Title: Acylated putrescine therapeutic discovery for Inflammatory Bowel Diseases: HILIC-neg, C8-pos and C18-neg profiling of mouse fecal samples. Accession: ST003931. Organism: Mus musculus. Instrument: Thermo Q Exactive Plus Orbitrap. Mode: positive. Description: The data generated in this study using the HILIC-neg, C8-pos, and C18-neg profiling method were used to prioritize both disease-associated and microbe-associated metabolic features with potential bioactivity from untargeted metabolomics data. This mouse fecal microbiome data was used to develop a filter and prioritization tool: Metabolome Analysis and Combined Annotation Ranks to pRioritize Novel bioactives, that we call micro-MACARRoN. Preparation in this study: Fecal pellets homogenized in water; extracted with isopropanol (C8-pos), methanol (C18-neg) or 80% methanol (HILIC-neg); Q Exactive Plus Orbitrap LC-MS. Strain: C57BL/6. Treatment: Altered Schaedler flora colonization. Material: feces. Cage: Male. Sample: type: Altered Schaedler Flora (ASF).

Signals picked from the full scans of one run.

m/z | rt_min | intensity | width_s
374.362 | 4.33 | 5.5e5 | 3
374.343 | 4.33 | 4.2e5 | 7
305.251 | 4.33 | 3.8e5 | 5
312.289 | 4.33 | 2.7e5 | 6
484.347 | 4.34 | 1.2e6 | 5
506.360 | 4.34 | 1.2e6 | 4
528.373 | 4.34 | 1.1e6 | 4
462.334 | 4.34 | 9.7e5 | 5
550.387 | 4.34 | 9.3e5 | 4
862.608 | 4.34 | 5.0e5 | 6
572.901 | 4.34 | 4.5e5 | 4
309.203 | 4.34 | 3.8e5 | 5
334.271 | 4.34 | 3.0e5 | 6
437.348 | 4.34 | 1.1e6 | 4
237.221 | 4.34 | 7.9e5 | 5
386.326 | 4.34 | 3.0e5 | 6
288.224 | 4.34 | 2.4e5 | 5
419.242 | 4.34 | 3.2e5 | 3
390.321 | 4.35 | 1.1e6 | 6
431.808 | 4.35 | 4.2e5 | 6
425.214 | 4.35 | 2.2e5 | 6
394.329 | 4.37 | 1.1e6 | 7
372.347 | 4.37 | 1.1e6 | 17
501.354 | 4.37 | 8.3e5 | 6
468.308 | 4.37 | 3.9e5 | 4
368.258 | 4.38 | 4.7e5 | 16
529.457 | 4.38 | 4.1e5 | 4
520.358 | 4.38 | 2.4e5 | 3
417.295 | 4.39 | 2.7e5 | 4
363.336 | 4.39 | 2.1e5 | 3
357.278 | 4.39 | 2.1e5 | 3
497.323 | 4.39 | 3.1e5 | 4
410.326 | 4.40 | 2.9e5 | 4
338.245 | 4.40 | 8.9e5 | 4
299.221 | 4.40 | 4.0e5 | 9
498.345 | 4.41 | 3.0e5 | 6
599.571 | 4.41 | 2.0e5 | 2
451.389 | 4.41 | 3.8e5 | 3
514.373 | 4.41 | 3.4e5 | 8
328.320 | 4.42 | 3.1e5 | 6
339.248 | 4.42 | 2.2e5 | 3
328.266 | 4.42 | 5.2e5 | 22
389.111 | 4.42 | 3.3e5 | 6
297.082 | 4.42 | 3.2e5 | 7
286.237 | 4.43 | 2.0e5 | 5
453.297 | 4.43 | 5.4e5 | 3
518.323 | 4.43 | 5.0e5 | 4
346.331 | 4.43 | 4.6e5 | 6
370.331 | 4.44 | 5.4e5 | 14
357.299 | 4.44 | 3.3e5 | 5
413.348 | 4.45 | 2.1e5 | 4
392.313 | 4.45 | 8.1e5 | 14
261.242 | 4.45 | 2.9e5 | 6
631.920 | 4.46 | 2.5e5 | 5
328.284 | 4.46 | 2.1e5 | 5
601.420 | 4.47 | 6.4e5 | 5
513.369 | 4.47 | 1.2e6 | 9
557.394 | 4.47 | 1.1e6 | 5
300.261 | 4.47 | 4.1e5 | 4
623.433 | 4.47 | 3.8e5 | 5
448.363 | 4.47 | 2.0e5 | 7
316.284 | 4.47 | 9.2e5 | 6
402.357 | 4.47 | 4.1e5 | 4
404.337 | 4.47 | 2.5e5 | 7
579.407 | 4.48 | 9.1e5 | 5
245.226 | 4.48 | 2.3e5 | 5
263.236 | 4.48 | 1.1e6 | 5
344.352 | 4.48 | 7.9e5 | 9
294.240 | 4.48 | 3.7e5 | 7
535.381 | 4.49 | 1.2e6 | 5
491.355 | 4.49 | 8.0e5 | 6
272.258 | 4.49 | 7.1e5 | 7
434.362 | 4.50 | 3.8e5 | 4
653.933 | 4.50 | 2.8e5 | 5
429.297 | 4.50 | 2.5e5 | 6
250.177 | 4.50 | 2.3e5 | 6
306.276 | 4.51 | 7.6e5 | 4
252.045 | 4.51 | 2.5e5 | 14
331.224 | 4.51 | 6.2e5 | 6
410.323 | 4.51 | 4.8e5 | 3
494.323 | 4.52 | 6.6e5 | 5
449.153 | 4.52 | 4.8e5 | 14
409.331 | 4.52 | 2.5e5 | 4
371.162 | 4.52 | 4.5e5 | 6
431.312 | 4.52 | 4.4e5 | 5
227.127 | 4.52 | 3.8e5 | 6
419.276 | 4.52 | 3.3e5 | 6
592.431 | 4.52 | 2.3e5 | 8
340.284 | 4.52 | 2.1e5 | 6
411.321 | 4.52 | 2.0e5 | 5
441.320 | 4.53 | 6.0e5 | 7
527.366 | 4.53 | 3.3e5 | 6
373.350 | 4.53 | 2.8e5 | 17
549.379 | 4.53 | 2.1e5 | 5
504.379 | 4.54 | 6.9e5 | 7
349.180 | 4.54 | 5.2e5 | 6
409.271 | 4.54 | 3.3e5 | 3
463.302 | 4.54 | 2.4e5 | 6
616.443 | 4.54 | 2.2e5 | 5
237.163 | 4.54 | 4.8e5 | 5
